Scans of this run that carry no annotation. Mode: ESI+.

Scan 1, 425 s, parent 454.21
mz = 447.3490 437.1761 419.2194 419.1611 405.1928 405.1477 401.2008 401.1497 391.1745 387.1892 387.1405 373.2071 373.1629 369.1727 359.1493 341.1755 341.1390 313.1443 299.1281 285.1491 187.1120 121.1013 119.0863 111.0443 107.0858 105.0699 95.0494 83.0496
rel_int = 40 80 72 100 42 59 63 38 45 38 76 43 61 41 69 64 47 42 43 40 40 39 37 70 38 39 39 39

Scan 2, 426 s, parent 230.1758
mz = 198.1493 180.1387 170.1544 152.1436 115.0756 111.0443 88.1123 85.0651
rel_int = 100 2 76 2 2 6 16 4

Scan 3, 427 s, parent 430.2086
mz = 402.2288 395.1678 381.1551 367.1777 363.1819 363.1447 353.1615 349.1643 349.1336 345.1675 345.1379 335.1496 331.1549 331.1180 321.1334 317.1388 303.1228 289.1436 285.1125 275.1284 261.1123 257.1181 243.1023 233.1178 215.1076 173.0962 119.0861 109.0650
rel_int = 68 56 100 35 42 79 44 44 41 38 38 84 34 46 51 74 57 40 38 52 38 39 34 49 46 34 36 41

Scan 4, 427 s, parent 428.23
mz = 411.1679 410.3065 393.1949 393.1555 379.1798 379.1408 375.1836 365.1620 361.1678 361.1297 351.1799 347.1841 347.1507 343.1574 333.1722 333.1354 329.1401 315.1615 301.1459 301.1092 287.1304 283.1348 273.1484 273.1151 255.1396 245.1177 229.1234 107.0859
rel_int = 46 68 100 61 68 70 66 54 86 44 38 44 41 51 64 65 39 80 55 40 42 41 40 39 42 48 38 38

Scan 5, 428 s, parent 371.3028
mz = 371.3029 354.2762 339.2767 326.2444 325.2967 284.2224 283.2498 275.1287 261.1115 239.1767 238.1925 215.1073 214.1813 213.1966 201.0919 197.1655 196.1682 179.1547 173.0966 155.1435 154.1595 137.1328 112.0759 107.0859 95.0858 93.0701 88.0872 81.0702
rel_int = 100 7 4 4 2 15 6 2 2 1 10 1 2 3 2 2 12 8 2 5 27 2 3 2 5 2 2 5

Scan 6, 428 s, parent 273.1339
mz = 241.1073 223.0971 205.0866 199.0968 195.1021 191.0708 181.0866 177.0915 173.0602 167.1071 163.0758 155.0708 153.0913 147.0809 145.0652 139.0757 135.0808 133.1014 129.0185 127.0755 121.0650 119.0858 117.0701 111.0806 107.0858 105.0701 95.0858 93.0702
rel_int = 56 51 47 10 33 23 41 82 31 40 100 37 21 12 25 16 73 11 11 9 37 14 12 9 62 10 58 28

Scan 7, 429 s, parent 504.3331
mz = 504.3339 486.3231 437.1837 430.3339 181.0868 177.0916 173.0971 167.0713 157.1020 149.0604 145.1019 135.0806 133.1019 123.0809 121.1018 121.0651 119.0858 110.0967 109.0649 107.0858 105.0701 95.0494 93.0702 91.0544 83.0494 81.0702 81.0338 79.0547
rel_int = 100 31 4 7 4 4 3 4 3 4 4 4 4 4 4 6 6 86 6 4 4 4 7 4 3 5 5 4

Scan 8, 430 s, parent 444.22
mz = 409.1917 395.1769 395.1246 391.1750 377.1606 367.1789 363.1433 359.1497 349.1655 349.1284 345.1335 335.1489 331.1544 317.1386 303.1229 299.1276 289.1437 289.1072 285.1126 275.1281 271.1333 257.1178 229.1229 215.1086 161.0963 109.0649 101.0600 99.0443
rel_int = 79 65 64 45 100 47 45 70 88 49 51 46 81 82 63 51 52 47 52 42 49 56 44 48 42 45 46 58

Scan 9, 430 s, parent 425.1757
mz = 425.1795 393.1517 361.1230 347.1491 333.1279 332.1196 329.1389 329.0966 315.1229 305.0962 301.1001 287.0848 277.1014 273.1133 259.0911 245.0751 231.0593 227.1070 159.0808 149.0967 145.1017 135.0807 133.1015 123.0811 109.0652 107.0858 95.0495 93.0703
rel_int = 9 5 100 3 39 9 3 11 3 21 18 9 5 3 11 5 4 3 3 3 3 3 3 3 3 4 3 3

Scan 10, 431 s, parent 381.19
mz = 381.1906 363.1815 345.1713 331.1555 321.1331 317.1758 303.1595 303.1230 285.1489 271.1337 257.1544 257.1186 243.1384 243.1013 229.1225 215.1073 201.0918 175.1120 173.0965 171.1170 161.0966 157.1015 145.1014 133.1015 119.0858 109.0652 107.0858 105.0700
rel_int = 100 75 54 61 49 52 81 55 79 58 64 59 77 57 58 67 48 50 53 52 53 49 53 50 60 63 68 50

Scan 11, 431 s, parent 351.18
mz = 351.1806 333.1700 315.1591 287.1647 273.1493 231.1021 213.1279 199.1488 185.1331 173.1329 171.1169 163.0758 159.1171 157.1017 145.1014 143.0858 136.0477 135.0443 133.1015 131.0857 121.1014 119.0858 107.0857 105.0702 101.0600 95.0858 93.0700 81.0702
rel_int = 98 76 41 48 54 40 40 37 44 48 51 43 48 47 47 45 79 100 47 49 46 56 52 38 84 46 47 37

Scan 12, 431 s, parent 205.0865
mz = 205.0863 187.1118 177.0914 173.0603 163.1118 163.0757 162.0676 159.1171 159.0809 149.0965 149.0603 147.0806 145.1014 145.0651 135.0809 134.0733 131.0858 121.1014 121.0653 119.0858 117.0701 115.0544 109.0652 107.0858 105.0702 95.0606 93.0701 91.0545
rel_int = 72 5 100 4 3 3 4 7 4 24 2 4 13 16 3 3 9 3 4 5 23 7 2 3 4 3 3 10

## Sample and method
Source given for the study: environmental samples
Acquired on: Q Exactive
Preparation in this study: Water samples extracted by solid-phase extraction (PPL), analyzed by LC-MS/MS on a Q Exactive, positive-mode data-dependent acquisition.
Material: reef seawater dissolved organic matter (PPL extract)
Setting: coral reef, Moorea
Extract: solid-phase extraction (PPL)
Title: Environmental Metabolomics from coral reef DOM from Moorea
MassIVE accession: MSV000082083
